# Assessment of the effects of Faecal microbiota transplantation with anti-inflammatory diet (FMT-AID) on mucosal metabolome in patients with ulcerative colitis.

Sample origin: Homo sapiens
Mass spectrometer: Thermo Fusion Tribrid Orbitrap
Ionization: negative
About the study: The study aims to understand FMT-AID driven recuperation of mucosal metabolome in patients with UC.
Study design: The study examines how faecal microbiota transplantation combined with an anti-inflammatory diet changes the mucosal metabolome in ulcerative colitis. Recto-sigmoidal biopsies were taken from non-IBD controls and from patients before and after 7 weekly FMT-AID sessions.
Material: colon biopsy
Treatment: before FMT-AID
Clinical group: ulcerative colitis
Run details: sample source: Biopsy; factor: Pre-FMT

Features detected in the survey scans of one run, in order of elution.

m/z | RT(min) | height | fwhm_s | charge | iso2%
395.1900 | 11.88 | 1.2e4 | 16 | - | -
447.2062 | 11.88 | 1.1e4 | 11 | - | -
583.2946 | 11.88 | 1.1e4 | 14 | - | -
395.1534 | 11.88 | 1.0e4 | 16 | - | -
467.2110 | 11.88 | 9.8e3 | 14 | - | -
83.9307 | 11.88 | 9.7e3 | 21 | - | -
440.8890 | 11.91 | 8.6e4 | 45 | - | -
194.9243 | 11.91 | 7.8e4 | 57 | - | -
415.1798 | 11.91 | 4.8e4 | 155 | - | -
528.2632 | 11.91 | 3.1e4 | 71 | - | -
458.8616 | 11.91 | 2.8e4 | 29 | - | -
336.1597 | 11.91 | 2.6e4 | 55 | - | -
419.2396 | 11.91 | 2.1e4 | 18 | - | -
464.3147 | 11.91 | 1.7e4 | 9 | - | -
462.1679 | 11.91 | 1.7e4 | 59 | - | -
414.8898 | 11.91 | 1.6e4 | 27 | - | -
312.9729 | 11.91 | 1.4e4 | 37 | - | -
115.9236 | 11.91 | 1.4e4 | 14 | - | -
301.6258 | 11.91 | 1.4e4 | 12 | - | -
104.9288 | 11.91 | 1.2e4 | 39 | - | -
605.3131 | 11.91 | 1.2e4 | 20 | - | -
344.1571 | 11.91 | 1.2e4 | 18 | - | -
273.0803 | 11.91 | 1.2e4 | 12 | - | -
526.2478 | 11.91 | 1.0e4 | 23 | - | -
431.2108 | 11.91 | 9.4e3 | 12 | - | -
357.1743 | 11.94 | 1.1e4 | 7 | - | -
328.8807 | 11.97 | 3.2e4 | 14 | - | -
330.8776 | 11.97 | 1.5e4 | 11 | - | -
116.9305 | 11.97 | 1.1e4 | 14 | - | -
68.9955 | 11.97 | 1.0e4 | 27 | - | -
387.0544 | 11.97 | 9.2e3 | 11 | - | -
136.8720 | 12.00 | 7.5e4 | 14 | - | -
154.9327 | 12.00 | 7.4e4 | 12 | - | -
134.8751 | 12.00 | 6.3e4 | 14 | - | -
266.9103 | 12.00 | 5.6e4 | 14 | - | -
200.9196 | 12.00 | 5.5e4 | 16 | - | -
156.9296 | 12.00 | 4.5e4 | 14 | - | -
188.8938 | 12.00 | 4.4e4 | 12 | - | -
110.9428 | 12.00 | 4.3e4 | 12 | - | -
202.9184 | 12.00 | 4.2e4 | 14 | - | -
